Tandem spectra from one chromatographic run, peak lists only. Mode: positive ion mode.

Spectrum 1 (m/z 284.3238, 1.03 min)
178.133: 68.5 / 178.941: 94.6 /
180.946: 68.5 / 181.157: 69.9 /
190.872: 100.0 / 213.001: 72.6 /
236.976: 68.5 / 255.881: 78.1 /
271.899: 71.3 / 282.274: 83.6

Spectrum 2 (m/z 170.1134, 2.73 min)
115.130: 5.5 / 130.004: 8.4 /
132.022: 9.3 / 134.940: 5.8 /
142.124: 48.5 / 143.127: 10.4 /
154.081: 6.0 / 160.052: 5.5 /
160.072: 5.3 / 170.117: 100.0

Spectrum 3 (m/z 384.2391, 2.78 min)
130.088: 16.8 / 170.119: 28.6 /
215.139: 62.8 / 216.143: 23.6 /
226.106: 16.0 / 264.159: 24.9 /
281.185: 27.0 / 309.179: 60.4 /
310.188: 15.5 / 366.237: 100.0

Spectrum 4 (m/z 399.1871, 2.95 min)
211.090: 54.2 / 227.090: 43.8 /
237.109: 38.8 / 239.086: 90.5 /
253.109: 55.7 / 311.109: 71.1 /
365.192: 42.8 / 366.198: 41.8 /
397.193: 41.8 / 397.222: 100.0

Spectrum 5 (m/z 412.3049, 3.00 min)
166.161: 17.0 / 215.183: 11.4 /
253.112: 13.3 / 315.081: 11.4 /
324.265: 100.0 / 336.310: 10.6 /
352.287: 13.1 / 393.094: 13.3 /
409.219: 14.7 / 410.222: 15.2

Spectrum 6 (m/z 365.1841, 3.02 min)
155.032: 30.3 / 223.095: 83.0 /
238.117: 42.6 / 239.090: 35.0 /
277.144: 33.0 / 278.148: 92.4 /
279.120: 53.9 / 319.151: 30.3 /
347.184: 55.9 / 363.178: 100.0

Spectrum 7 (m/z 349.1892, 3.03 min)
163.152: 36.1 / 221.148: 38.9 /
253.151: 38.2 / 257.132: 55.6 /
295.134: 43.1 / 331.189: 100.0 /
332.193: 61.8 / 333.207: 59.0 /
347.043: 36.8 / 347.184: 99.3

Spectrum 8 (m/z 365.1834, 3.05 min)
223.097: 26.8 / 237.112: 20.0 /
238.117: 42.7 / 239.091: 34.6 /
267.117: 20.0 / 278.148: 65.0 /
279.120: 48.9 / 319.151: 100.0 /
347.184: 53.7 / 363.178: 48.2

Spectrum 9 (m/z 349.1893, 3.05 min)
162.938: 33.8 / 171.083: 32.3 /
176.115: 30.2 / 196.113: 32.3 /
221.106: 28.6 / 313.183: 52.1 /
330.187: 40.1 / 331.187: 100.0 /
333.209: 69.3 / 347.183: 93.2

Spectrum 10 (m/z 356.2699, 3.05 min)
91.059: 77.8 / 155.970: 82.6 /
171.044: 82.6 / 213.119: 88.9 /
225.109: 82.6 / 243.048: 88.9 /
259.123: 82.6 / 280.132: 77.8 /
314.266: 77.8 / 354.163: 100.0

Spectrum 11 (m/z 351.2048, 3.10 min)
173.132: 12.8 / 224.106: 14.6 /
233.111: 10.9 / 265.106: 12.5 /
289.180: 11.1 / 315.194: 13.9 /
331.188: 28.0 / 333.206: 88.3 /
334.210: 26.2 / 349.197: 100.0

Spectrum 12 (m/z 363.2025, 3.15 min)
191.103: 11.9 / 237.110: 14.1 /
238.117: 33.4 / 239.090: 100.0 /
259.130: 11.5 / 270.189: 11.5 /
279.122: 84.3 / 293.212: 40.0 /
347.186: 22.5 / 361.165: 26.4

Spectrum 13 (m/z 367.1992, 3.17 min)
155.032: 12.7 / 238.118: 100.0 /
239.089: 39.6 / 239.120: 11.4 /
279.121: 86.2 / 280.124: 19.1 /
349.202: 14.2 / 350.205: 12.8 /
365.196: 40.0 / 365.229: 66.6

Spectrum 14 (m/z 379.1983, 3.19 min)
221.113: 32.6 / 283.171: 33.1 /
292.165: 100.0 / 293.163: 29.4 /
333.166: 35.3 / 361.201: 37.2 /
377.157: 30.7 / 377.191: 33.1 /
377.231: 36.4 / 377.291: 31.5

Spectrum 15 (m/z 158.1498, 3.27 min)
102.093: 26.1 / 104.863: 8.6 /
113.066: 8.1 / 117.010: 6.3 /
125.932: 6.5 / 138.054: 7.7 /
139.052: 8.7 / 140.046: 8.4 /
146.080: 8.1 / 158.153: 100.0

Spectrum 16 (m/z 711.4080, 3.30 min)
155.029: 10.1 / 239.090: 61.8 /
240.090: 9.9 / 333.172: 8.7 /
365.193: 7.5 / 365.223: 10.2 /
367.209: 100.0 / 368.214: 26.5 /
369.223: 19.1 / 379.207: 7.3

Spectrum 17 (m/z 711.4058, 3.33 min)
209.079: 4.0 / 239.090: 46.9 /
240.093: 6.8 / 349.200: 5.3 /
365.192: 6.0 / 365.229: 3.6 /
367.210: 100.0 / 368.213: 15.3 /
369.224: 13.8 / 370.226: 4.6

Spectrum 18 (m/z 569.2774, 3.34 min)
259.076: 30.8 / 275.078: 23.4 /
318.088: 25.0 / 331.100: 26.3 /
442.213: 29.2 / 443.187: 70.5 /
483.217: 75.3 / 484.224: 36.2 /
523.255: 100.0 / 551.281: 48.4

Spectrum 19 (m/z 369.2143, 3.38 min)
155.031: 11.3 / 225.109: 11.9 /
239.091: 25.4 / 240.096: 16.7 /
267.120: 100.0 / 268.122: 17.2 /
279.122: 16.9 / 349.206: 18.7 /
367.209: 38.2 / 367.242: 25.3

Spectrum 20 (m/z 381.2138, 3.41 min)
169.043: 14.8 / 235.126: 13.3 /
251.122: 10.8 / 252.132: 100.0 /
253.107: 29.2 / 253.136: 24.6 /
254.138: 10.5 / 267.126: 9.5 /
293.143: 12.0 / 379.240: 10.8

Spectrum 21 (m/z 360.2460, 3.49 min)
101.063: 10.0 / 105.036: 13.5 /
197.050: 12.5 / 236.200: 19.9 /
264.232: 94.7 / 265.235: 29.0 /
296.259: 19.2 / 328.231: 100.0 /
329.234: 14.2 / 330.229: 12.9

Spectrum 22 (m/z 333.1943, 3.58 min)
115.042: 12.2 / 224.129: 12.2 /
253.103: 12.4 / 265.080: 12.2 /
283.134: 11.2 / 297.120: 19.9 /
315.193: 100.0 / 315.230: 18.4 /
316.200: 21.5 / 331.193: 30.8

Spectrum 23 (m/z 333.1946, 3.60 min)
63.059: 10.5 / 164.109: 9.9 /
229.078: 12.4 / 263.169: 10.7 /
271.177: 12.6 / 280.101: 12.0 /
305.188: 10.1 / 313.182: 19.6 /
315.192: 100.0 / 331.184: 13.6

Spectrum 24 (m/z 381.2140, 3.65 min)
112.012: 7.0 / 169.047: 24.5 /
223.098: 6.1 / 241.105: 21.8 /
253.105: 100.0 / 254.108: 13.5 /
303.198: 6.4 / 310.102: 7.1 /
363.215: 11.7 / 379.211: 8.1

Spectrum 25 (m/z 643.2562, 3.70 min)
128.074: 25.1 / 333.205: 100.0 /
355.186: 29.2 / 437.088: 23.5 /
511.233: 31.7 / 512.227: 28.8 /
625.251: 24.7 / 627.663: 23.9 /
640.322: 25.5 / 641.219: 25.9

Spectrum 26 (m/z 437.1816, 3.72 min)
165.095: 75.0 / 191.108: 83.8 /
215.072: 70.6 / 249.101: 85.3 /
284.129: 76.5 / 310.137: 76.5 /
321.080: 85.3 / 346.195: 80.9 /
354.899: 89.7 / 376.225: 100.0

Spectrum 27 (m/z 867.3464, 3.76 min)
297.000: 3.9 / 436.165: 4.0 /
437.196: 5.1 / 453.166: 100.0 /
454.171: 35.4 / 455.166: 16.6 /
456.172: 6.9 / 467.160: 4.5 /
497.152: 3.9 / 553.241: 5.5

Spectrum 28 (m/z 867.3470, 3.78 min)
331.194: 2.2 / 338.144: 2.2 /
386.853: 2.3 / 437.192: 4.7 /
453.169: 100.0 / 453.238: 3.9 /
454.172: 27.6 / 454.932: 2.4 /
455.169: 13.1 / 456.167: 4.1

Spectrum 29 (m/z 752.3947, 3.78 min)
242.081: 8.4 / 295.086: 7.2 /
338.213: 62.1 / 339.213: 19.5 /
340.205: 13.0 / 437.193: 100.0 /
437.249: 17.1 / 438.195: 35.1 /
439.202: 10.7 / 749.394: 8.1

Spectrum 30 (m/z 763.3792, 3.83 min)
195.102: 9.9 / 223.093: 10.2 /
269.077: 9.3 / 285.123: 8.5 /
352.178: 8.3 / 355.105: 8.1 /
437.192: 100.0 / 438.193: 36.3 /
453.184: 9.3 / 760.487: 8.8

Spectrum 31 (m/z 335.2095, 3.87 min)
154.054: 15.0 / 204.096: 12.7 /
215.148: 13.0 / 257.096: 12.2 /
274.237: 14.0 / 282.120: 11.7 /
294.849: 19.8 / 317.208: 43.2 /
333.205: 100.0 / 333.675: 13.0

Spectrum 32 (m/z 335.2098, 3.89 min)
215.072: 11.2 / 272.213: 9.6 /
273.219: 14.9 / 289.208: 11.2 /
315.144: 14.2 / 315.193: 11.1 /
317.210: 61.9 / 318.212: 20.6 /
319.221: 16.3 / 333.205: 100.0

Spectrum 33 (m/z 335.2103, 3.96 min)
238.095: 12.0 / 268.120: 68.5 /
275.126: 13.0 / 284.132: 26.7 /
291.144: 35.3 / 315.191: 18.9 /
317.210: 100.0 / 318.213: 14.5 /
320.122: 11.7 / 333.203: 13.6

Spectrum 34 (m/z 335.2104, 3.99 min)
224.089: 8.4 / 231.102: 7.9 /
252.108: 7.5 / 259.119: 9.7 /
268.121: 100.0 / 275.130: 16.3 /
284.134: 19.4 / 291.142: 35.1 /
317.210: 29.0 / 318.209: 14.0

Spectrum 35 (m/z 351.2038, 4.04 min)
137.010: 9.7 / 171.121: 8.6 /
205.121: 9.0 / 221.073: 11.2 /
222.124: 100.0 / 223.102: 13.0 /
239.169: 11.2 / 277.139: 8.8 /
303.985: 8.8 / 349.182: 35.7

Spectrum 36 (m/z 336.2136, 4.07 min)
217.102: 13.2 / 224.094: 20.5 /
231.100: 17.1 / 238.106: 26.0 /
239.101: 15.0 / 268.121: 100.0 /
269.112: 20.4 / 275.132: 21.2 /
284.134: 29.6 / 291.143: 27.8

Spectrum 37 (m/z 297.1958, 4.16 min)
111.104: 25.2 / 148.988: 25.7 /
149.132: 27.1 / 158.959: 25.2 /
161.133: 50.0 / 219.140: 26.2 /
277.222: 28.1 / 279.232: 28.1 /
295.187: 26.2 / 295.226: 100.0

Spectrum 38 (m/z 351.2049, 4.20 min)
222.117: 20.1 / 223.094: 53.3 /
224.097: 11.4 / 263.127: 75.6 /
264.128: 14.5 / 274.089: 13.8 /
305.207: 8.5 / 310.237: 7.8 /
333.205: 12.1 / 349.198: 100.0

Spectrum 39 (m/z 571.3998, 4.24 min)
175.128: 6.6 / 179.989: 7.8 /
206.866: 7.1 / 215.145: 8.2 /
297.204: 100.0 / 298.206: 30.5 /
345.140: 6.9 / 479.228: 7.6 /
569.127: 7.1 / 569.317: 12.7

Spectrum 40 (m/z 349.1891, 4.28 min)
182.095: 8.0 / 211.093: 13.4 /
223.095: 100.0 / 224.098: 8.8 /
260.210: 5.8 / 263.126: 16.1 /
274.092: 11.6 / 305.207: 5.8 /
333.206: 11.9 / 347.176: 7.3

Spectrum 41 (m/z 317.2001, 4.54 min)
133.090: 47.1 / 174.137: 43.7 /
211.081: 39.5 / 241.144: 39.5 /
248.119: 40.4 / 264.145: 41.2 /
277.218: 44.5 / 285.265: 41.2 /
299.196: 91.6 / 315.226: 100.0

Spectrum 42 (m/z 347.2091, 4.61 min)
150.112: 65.1 / 157.102: 71.1 /
169.105: 63.9 / 225.226: 100.0 /
226.224: 74.7 / 233.236: 72.3 /
241.146: 63.9 / 243.140: 63.9 /
299.718: 67.5 / 345.201: 81.9

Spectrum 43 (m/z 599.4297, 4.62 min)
157.010: 9.3 / 311.218: 100.0 /
312.124: 9.7 / 317.197: 10.8 /
377.294: 9.3 / 425.294: 9.7 /
428.011: 9.7 / 432.221: 10.7 /
558.142: 10.3 / 596.259: 11.6

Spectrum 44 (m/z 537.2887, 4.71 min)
119.051: 39.8 / 313.176: 37.0 /
331.211: 38.4 / 339.180: 37.7 /
340.174: 37.7 / 355.176: 34.8 /
483.696: 35.5 / 497.128: 35.5 /
523.186: 39.1 / 534.232: 100.0

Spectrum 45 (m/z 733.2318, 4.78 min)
327.228: 35.3 / 551.223: 38.6 /
595.089: 32.0 / 597.217: 43.8 /
645.180: 53.0 / 646.163: 43.1 /
646.247: 100.0 / 647.256: 45.8 /
659.805: 32.7 / 731.166: 48.4

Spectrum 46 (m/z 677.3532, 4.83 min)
149.930: 47.5 / 318.918: 53.4 /
334.206: 48.5 / 378.226: 54.5 /
379.261: 77.2 / 515.311: 100.0 /
570.410: 51.5 / 578.314: 60.4 /
674.470: 51.5 / 675.427: 56.4

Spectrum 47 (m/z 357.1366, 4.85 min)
115.038: 14.7 / 125.095: 13.6 /
165.135: 13.9 / 177.088: 14.2 /
190.018: 13.9 / 262.191: 15.8 /
269.191: 14.2 / 288.926: 19.0 /
331.195: 19.5 / 355.191: 100.0

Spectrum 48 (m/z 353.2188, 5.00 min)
140.983: 20.3 / 153.053: 21.1 /
165.087: 29.1 / 181.083: 44.6 /
223.092: 67.3 / 313.184: 100.0 /
325.177: 28.3 / 331.199: 59.8 /
332.198: 29.9 / 350.239: 33.9

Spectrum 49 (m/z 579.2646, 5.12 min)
55.969: 11.4 / 172.110: 10.6 /
315.198: 10.8 / 339.136: 12.3 /
341.061: 23.8 / 353.267: 100.0 /
354.271: 19.9 / 443.169: 10.8 /
576.350: 17.1 / 577.467: 11.2

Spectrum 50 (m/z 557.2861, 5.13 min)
45.934: 10.2 / 239.235: 27.7 /
240.236: 9.8 / 257.249: 12.0 /
313.273: 100.0 / 314.279: 18.7 /
331.285: 57.8 / 332.288: 12.8 /
385.210: 8.2 / 424.892: 9.1

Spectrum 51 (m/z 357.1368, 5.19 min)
140.138: 31.8 / 187.061: 37.0 /
313.201: 57.8 / 314.186: 50.6 /
319.136: 42.8 / 324.255: 100.0 /
325.251: 48.7 / 331.190: 39.6 /
335.197: 35.7 / 339.158: 40.2

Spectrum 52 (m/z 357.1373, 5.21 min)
121.103: 69.9 / 142.977: 68.5 /
163.147: 75.3 / 284.106: 82.2 /
299.213: 64.4 / 299.912: 69.9 /
303.161: 65.7 / 313.172: 100.0 /
324.251: 74.0 / 355.184: 75.3

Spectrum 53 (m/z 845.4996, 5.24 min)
178.995: 80.7 / 288.186: 94.8 /
309.987: 86.0 / 339.144: 79.0 /
540.808: 79.0 / 637.730: 79.0 /
675.304: 80.7 / 710.209: 87.7 /
744.493: 91.2 / 842.566: 100.0

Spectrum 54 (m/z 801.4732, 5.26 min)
133.980: 52.7 / 233.193: 52.7 /
234.200: 52.7 / 238.109: 50.5 /
278.227: 52.7 / 462.838: 52.7 /
602.263: 65.3 / 797.549: 100.0 /
798.546: 75.8 / 799.556: 56.8

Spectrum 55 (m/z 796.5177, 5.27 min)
133.086: 72.3 / 277.214: 100.0 /
408.311: 56.6 / 570.135: 59.0 /
625.019: 62.6 / 649.459: 55.4 /
650.408: 56.6 / 699.251: 66.2 /
755.465: 55.4 / 779.510: 61.4

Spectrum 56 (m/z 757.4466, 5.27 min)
165.163: 77.6 / 208.105: 77.6 /
233.193: 100.0 / 368.892: 77.6 /
441.146: 81.0 / 441.305: 84.5 /
640.135: 72.4 / 642.252: 79.3 /
753.775: 79.3 / 754.517: 75.9

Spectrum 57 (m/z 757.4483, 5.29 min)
133.102: 54.4 / 153.068: 50.5 /
207.124: 55.4 / 288.937: 60.2 /
605.118: 51.5 / 634.699: 49.5 /
753.519: 100.0 / 754.513: 56.3 /
755.151: 57.3 / 755.511: 67.0

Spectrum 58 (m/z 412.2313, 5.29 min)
113.021: 84.2 / 257.140: 86.0 /
281.145: 80.7 / 309.154: 82.5 /
345.188: 89.5 / 345.684: 80.7 /
371.158: 94.8 / 373.151: 80.7 /
388.169: 100.0 / 393.761: 87.7

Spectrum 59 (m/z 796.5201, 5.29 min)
145.072: 29.2 / 167.111: 33.8 /
226.946: 33.8 / 233.192: 76.6 /
240.239: 31.2 / 259.088: 33.8 /
277.217: 100.0 / 419.287: 29.2 /
671.812: 35.1 / 693.333: 30.5

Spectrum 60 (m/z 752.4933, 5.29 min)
133.088: 100.0 / 147.078: 62.2 /
150.132: 46.9 / 234.189: 48.6 /
277.213: 49.5 / 384.207: 51.4 /
487.218: 46.9 / 630.284: 46.9 /
735.490: 67.6 / 735.566: 46.9

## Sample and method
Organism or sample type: Cyanobacteria
Mass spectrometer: maXis
Preparation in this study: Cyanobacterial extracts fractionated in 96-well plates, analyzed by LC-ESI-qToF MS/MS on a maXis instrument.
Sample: method: LC-ESI-qToF MS/MS, maXis
Title: Cyanobacteria
